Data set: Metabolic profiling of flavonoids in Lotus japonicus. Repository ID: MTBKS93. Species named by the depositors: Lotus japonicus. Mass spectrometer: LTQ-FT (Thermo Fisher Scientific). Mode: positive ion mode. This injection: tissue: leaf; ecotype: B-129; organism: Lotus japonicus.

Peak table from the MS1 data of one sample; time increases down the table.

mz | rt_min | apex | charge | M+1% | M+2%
266.2337 | 6.79 | 9.0e4 | - | - | -
252.2179 | 6.80 | 1.2e5 | 1 | 13 | -
770.1582 | 6.80 | 1.0e5 | 1 | 24 | 6
547.2376 | 6.80 | 5.9e4 | 1 | 20 | -
504.1950 | 6.80 | 3.3e4 | 1 | 21 | -
1112.2801 | 6.80 | 2.2e4 | - | - | -
271.1891 | 6.82 | 9.2e4 | - | - | -
428.0387 | 6.83 | 1.1e5 | 1 | 12 | -
250.2104 | 6.83 | 3.7e4 | - | - | -
315.1300 | 6.83 | 2.2e4 | - | - | -
395.0968 | 6.83 | 2.0e4 | - | - | -
593.1958 | 6.85 | 1.0e5 | 1 | 22 | -
631.1520 | 6.87 | 3.6e4 | - | - | -
610.2162 | 6.87 | 3.2e4 | 1 | 31 | -
615.1776 | 6.87 | 2.3e4 | 1 | 25 | -
1139.6610 | 6.87 | 2.0e4 | - | - | -
305.1353 | 6.88 | 4.1e4 | - | - | -
273.0495 | 6.88 | 3.5e4 | - | - | -
272.1140 | 6.88 | 2.6e4 | - | - | -
263.0175 | 6.88 | 2.2e4 | - | - | -
322.2965 | 6.90 | 5.4e4 | 1 | 20 | -
280.2494 | 6.91 | 2.3e4 | - | - | -
305.1355 | 6.93 | 1.3e5 | 1 | 12 | -
469.3559 | 6.93 | 7.0e4 | 1 | 32 | -
358.1181 | 6.93 | 5.7e4 | - | - | -
612.2118 | 6.93 | 2.9e4 | 1 | 24 | -
271.1890 | 6.94 | 9.5e4 | - | - | -
571.2372 | 6.96 | 2.2e4 | - | - | -
295.2684 | 6.99 | 6.3e4 | 1 | 8 | -
263.0174 | 6.99 | 3.3e4 | - | - | -
810.4199 | 7.02 | 9.5e4 | 2 | 90 | -
271.1890 | 7.04 | 1.2e5 | - | - | -
287.1631 | 7.04 | 8.7e4 | - | - | -
266.2336 | 7.06 | 1.1e5 | 1 | 15 | -
811.4231 | 7.07 | 3.8e4 | - | - | -
295.2685 | 7.09 | 6.2e4 | - | - | -
263.0175 | 7.09 | 5.2e4 | - | - | -
443.1392 | 7.10 | 7.6e4 | - | - | -
457.1185 | 7.10 | 4.8e4 | - | - | -
250.2104 | 7.10 | 3.8e4 | - | - | -
459.1045 | 7.10 | 2.2e4 | - | - | -
427.1441 | 7.12 | 3.6e4 | - | - | -
821.2015 | 7.12 | 3.2e4 | - | - | -
800.2716 | 7.13 | 5.2e4 | - | - | -
263.0885 | 7.13 | 3.8e4 | - | - | -
299.1343 | 7.13 | 3.7e4 | - | - | -
373.0482 | 7.13 | 2.0e4 | - | - | -
372.5466 | 7.15 | 9.8e4 | - | - | -
783.2450 | 7.15 | 8.3e4 | 1 | 28 | -
337.0910 | 7.15 | 5.1e4 | - | - | -
316.1615 | 7.15 | 4.9e4 | - | - | -
358.1625 | 7.15 | 3.8e4 | - | - | -
364.1143 | 7.15 | 3.0e4 | - | - | -
330.1410 | 7.15 | 2.6e4 | - | - | -
299.1349 | 7.16 | 1.1e5 | - | - | -
361.1178 | 7.16 | 7.7e4 | - | - | -
278.0882 | 7.16 | 7.4e4 | - | - | -
441.1130 | 7.16 | 3.9e4 | - | - | -
321.1170 | 7.16 | 3.5e4 | - | - | -
306.1309 | 7.16 | 3.4e4 | - | - | -
357.1406 | 7.16 | 2.6e4 | - | - | -
263.0535 | 7.16 | 2.5e4 | - | - | -
277.1042 | 7.18 | 1.1e5 | - | - | -
607.2113 | 7.18 | 5.9e4 | - | - | -
411.1491 | 7.18 | 5.7e4 | - | - | -
577.2381 | 7.18 | 4.8e4 | - | - | -
459.2107 | 7.18 | 3.8e4 | - | - | -
767.2879 | 7.18 | 2.5e4 | - | - | -
250.0931 | 7.20 | 5.5e4 | - | - | -
339.0937 | 7.20 | 4.7e4 | - | - | -
269.1242 | 7.20 | 4.6e4 | - | - | -
662.2176 | 7.20 | 2.2e4 | - | - | -
340.1253 | 7.21 | 1.1e5 | - | - | -
361.0547 | 7.21 | 6.6e4 | - | - | -
286.1508 | 7.21 | 3.8e4 | - | - | -
261.1092 | 7.21 | 2.2e4 | - | - | -
345.0806 | 7.23 | 4.3e4 | - | - | -
291.1062 | 7.23 | 4.3e4 | - | - | -
307.0802 | 7.23 | 3.7e4 | - | - | -
378.2867 | 7.23 | 2.5e4 | - | - | -
512.1508 | 7.23 | 2.3e4 | - | - | -
271.1890 | 7.24 | 1.0e5 | - | - | -
252.2180 | 7.24 | 5.4e4 | - | - | -
342.0802 | 7.24 | 4.3e4 | - | - | -
482.1097 | 7.24 | 3.1e4 | - | - | -
266.2336 | 7.26 | 9.1e4 | - | - | -
338.1031 | 7.26 | 4.2e4 | - | - | -
368.0802 | 7.26 | 2.2e4 | - | - | -
469.0866 | 7.27 | 2.5e4 | - | - | -
346.0670 | 7.29 | 2.2e4 | - | - | -
332.1354 | 7.30 | 3.0e4 | - | - | -
295.2684 | 7.32 | 5.5e4 | - | - | -
359.0568 | 7.32 | 2.2e4 | - | - | -
287.1630 | 7.35 | 5.9e4 | - | - | -
250.2104 | 7.37 | 3.4e4 | - | - | -
324.2393 | 7.43 | 8.2e4 | 1 | 17 | -
441.0207 | 7.51 | 2.1e4 | - | - | -
250.2104 | 7.52 | 3.6e4 | - | - | -
376.0340 | 7.52 | 2.3e4 | 1 | 20 | 92
1101.7033 | 7.54 | 5.9e4 | - | - | -
